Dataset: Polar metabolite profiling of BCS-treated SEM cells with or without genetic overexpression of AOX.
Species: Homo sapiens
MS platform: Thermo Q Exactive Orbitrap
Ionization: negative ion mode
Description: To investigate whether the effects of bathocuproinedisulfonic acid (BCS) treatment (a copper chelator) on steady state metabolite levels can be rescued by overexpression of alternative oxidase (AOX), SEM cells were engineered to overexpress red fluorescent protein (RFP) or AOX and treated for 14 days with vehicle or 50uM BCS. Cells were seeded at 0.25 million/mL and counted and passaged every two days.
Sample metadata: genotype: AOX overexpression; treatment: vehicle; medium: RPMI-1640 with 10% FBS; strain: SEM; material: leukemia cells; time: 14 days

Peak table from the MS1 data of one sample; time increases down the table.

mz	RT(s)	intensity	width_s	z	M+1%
273.968	283	8.0e5	7	-	-
258.026	284	1.0e6	6	-	-
259.949	284	6.7e5	7	-	-
199.991	284	9.5e5	6	-	-
273.984	286	1.1e6	6	-	-
263.972	286	9.4e5	13	-	-
229.016	290	1.2e6	11	-	-
306.844	290	9.6e5	5	-	-
246.985	292	1.2e6	10	-	-
260.013	295	8.1e5	6	-	-
139.030	296	9.6e5	6	-	-
350.953	297	7.8e5	15	-	-
201.996	299	1.0e6	6	-	-
259.949	300	5.5e5	7	-	-
155.976	300	1.2e6	13	-	-
258.025	309	1.2e6	4	-	-
399.962	313	9.7e5	7	-	-
229.999	315	1.2e6	9	-	-
139.029	315	1.1e6	10	-	-
151.994	315	9.6e5	6	-	-
350.953	317	8.2e5	9	-	-
303.957	319	8.0e5	13	-	-
167.988	319	1.0e6	7	-	-
310.976	324	9.6e5	4	-	-
243.989	324	8.9e5	12	-	-
399.968	325	7.7e5	6	-	-
241.974	326	1.2e6	6	-	-
260.013	329	9.9e5	34	-	-
350.953	329	6.8e5	10	-	-
263.973	331	5.4e5	10	-	-
232.986	335	1.1e6	5	-	-
270.042	335	7.8e5	8	-	-
416.947	337	7.1e5	3	-	-
760.969	338	1.2e6	35	-	-
586.993	338	9.8e5	21	-	-
594.978	338	7.5e5	6	-	-
352.015	338	5.5e5	67	-	-
183.987	338	5.3e5	15	-	-
227.202	338	4.7e5	15	-	-
129.092	338	4.6e5	152	-	-
288.917	338	3.9e5	11	-	-
369.003	338	2.7e5	18	-	-
246.005	338	2.1e5	6	-	-
274.000	339	1.1e6	21	-	-
307.022	339	5.3e5	4	-	-
321.000	339	2.5e5	17	-	-
257.930	339	2.0e5	4	-	-
365.994	340	7.7e5	56	-	-
178.992	340	6.4e5	16	-	-
378.970	340	4.3e5	5	-	-
381.989	340	3.5e5	12	-	-
139.998	340	2.9e5	9	-	-
154.003	340	2.7e5	10	-	-
379.978	341	1.2e6	18	-	-
75.009	341	7.6e5	27	-	-
139.005	341	3.6e5	16	-	-
294.993	341	3.0e5	20	-	-
239.060	341	2.9e5	19	-	-
151.994	341	2.7e5	16	-	-
814.922	341	2.4e5	16	-	-
241.217	341	1.9e5	6	-	-
139.010	341	1.8e5	16	-	-
249.150	341	1.5e5	6	-	-
371.066	341	1.3e5	15	-	-
261.149	341	1.2e5	15	-	-
124.987	341	1.1e5	6	-	-
286.919	342	6.2e5	64	-	-
348.996	342	3.4e5	27	-	-
812.924	343	8.7e5	18	-	-
168.008	343	5.0e5	27	-	-
246.023	343	4.6e5	36	-	-
458.903	343	2.9e5	81	-	-
84.332	343	2.4e5	9	-	-
76.970	343	2.3e5	22	-	-
166.015	343	2.1e5	16	-	-
73.029	343	1.7e5	10	-	-
382.982	343	1.7e5	11	-	-
154.048	343	1.6e5	7	-	-
349.014	343	1.2e5	4	-	-
184.003	343	9.2e4	6	-	-
231.012	343	7.3e4	4	-	-
122.025	344	5.5e5	33	-	-
625.952	344	3.8e5	18	-	-
93.034	344	3.7e5	18	-	-
584.977	344	2.5e5	18	-	-
185.155	344	1.9e5	141	-	-
146.025	344	1.7e5	10	-	-
131.035	344	1.6e5	7	-	-
382.965	344	1.2e5	6	-	-
350.004	345	1.7e5	9	-	-
382.986	345	8.3e4	6	-	-
143.071	346	2.5e5	147	-	-
185.082	346	1.8e5	9	-	-
264.160	346	1.8e5	145	-	-
205.160	346	1.7e5	7	-	-
114.019	346	1.4e5	6	-	-
158.127	346	1.4e5	7	-	-
125.047	346	1.1e5	12	-	-
279.233	346	9.6e4	6	-	-
198.061	346	8.8e4	6	-	-
367.991	346	6.3e4	4	-	-
106.996	347	5.3e5	7	-	-
166.054	347	3.9e5	36	-	-
241.020	347	1.6e5	9	-	-
183.103	347	1.3e5	7	-	-
82.961	347	1.3e5	9	-	-
588.991	347	1.2e5	20	-	-
250.145	347	8.8e4	6	-	-
472.943	347	8.0e4	20	-	-
626.955	348	1.1e5	13	-	-
248.973	348	4.7e5	152	-	-
112.988	348	3.9e5	6	-	-
587.995	348	2.8e5	16	-	-
84.332	348	2.4e5	7	-	-
110.025	348	2.0e5	150	-	-
95.980	348	1.2e5	18	-	-
426.937	350	9.7e5	3	-	-
394.987	350	6.7e5	6	-	-
311.169	350	5.6e5	3	-	-
395.175	350	4.2e5	6	-	-
153.992	350	3.7e5	12	-	-
325.185	350	3.4e5	40	-	-
339.201	350	3.4e5	3	-	-
153.993	350	3.3e5	4	-	-
394.762	350	3.2e5	6	-	-
281.248	350	3.0e5	16	-	-
151.040	350	3.0e5	28	-	-
244.974	350	2.5e5	3	-	-
216.979	350	2.4e5	9	-	-
237.125	350	2.1e5	7	-	-
87.996	350	1.6e5	7	-	-
258.092	350	1.5e5	6	-	-
297.153	350	1.5e5	4	-	-
326.188	350	1.4e5	3	-	-
372.971	350	1.3e5	3	-	-
265.148	350	9.5e4	31	-	-
113.024	350	9.2e4	7	-	-
394.924	351	3.8e5	6	-	-
382.965	351	1.3e5	15	-	-
561.989	351	1.2e5	14	-	-
199.170	353	5.5e5	155	-	-
197.977	353	1.9e5	7	-	-
278.012	353	1.9e5	49	-	-
242.176	353	1.5e5	14	-	-
122.007	353	1.3e5	18	-	-
781.955	353	1.3e5	12	-	-
74.991	353	1.2e5	12	-	-
744.988	353	1.1e5	9	-	-
776.962	353	8.9e4	6	-	-
269.212	353	7.9e4	22	-	-
274.895	353	6.3e4	6	-	-
275.136	353	5.8e4	9	-	-
261.062	354	6.3e4	14	-	-
294.179	354	1.4e5	17	-	-
201.982	354	1.3e5	15	-	-
80.779	354	1.0e5	6	-	-
216.030	354	8.8e4	7	-	-
277.944	354	6.9e4	4	-	-
247.025	354	5.7e4	3	-	-
285.271	354	5.5e4	7	-	-
309.171	354	5.4e4	34	-	-
231.012	356	5.8e4	7	-	-
115.076	356	9.3e5	72	-	-
115.040	356	4.1e5	28	-	-
135.971	356	1.4e5	72	-	-
135.945	356	1.3e5	28	-	-
154.996	356	1.1e5	7	-	-
166.040	356	8.9e4	7	-	-
116.035	356	8.3e4	6	-	-
291.007	356	7.3e4	9	-	-
211.134	356	6.0e4	7	-	-
460.900	357	1.8e5	60	-	-
394.754	357	1.6e5	6	-	-
139.998	357	1.5e5	15	-	-
80.780	357	1.3e5	6	-	-
124.018	357	9.8e4	6	-	-
372.957	357	7.9e4	13	-	-
167.988	357	7.5e4	12	-	-
274.890	357	6.6e4	7	-	-
385.978	357	6.5e4	7	-	-
395.180	359	1.0e5	8	-	-
277.018	359	2.9e5	50	-	-
373.022	359	2.2e5	25	-	-
200.986	359	1.4e5	27	-	-
564.022	359	1.1e5	25	-	-
185.112	359	1.0e5	6	-	-
353.017	359	9.9e4	21	-	-
377.054	359	9.4e4	9	-	-
160.061	359	8.2e4	12	-	-
241.145	359	6.9e4	4	-	-
185.986	359	6.7e4	9	-	-
227.165	359	5.7e4	4	-	-
172.142	359	5.7e4	10	-	-
245.040	359	5.3e4	4	-	-
407.028	360	8.6e4	21	-	-
171.103	360	3.7e5	150	-	-
229.977	360	3.1e5	20	-	-
780.952	360	2.9e5	57	-	-
144.030	360	1.9e5	24	-	-
208.986	360	1.8e5	22	-	-
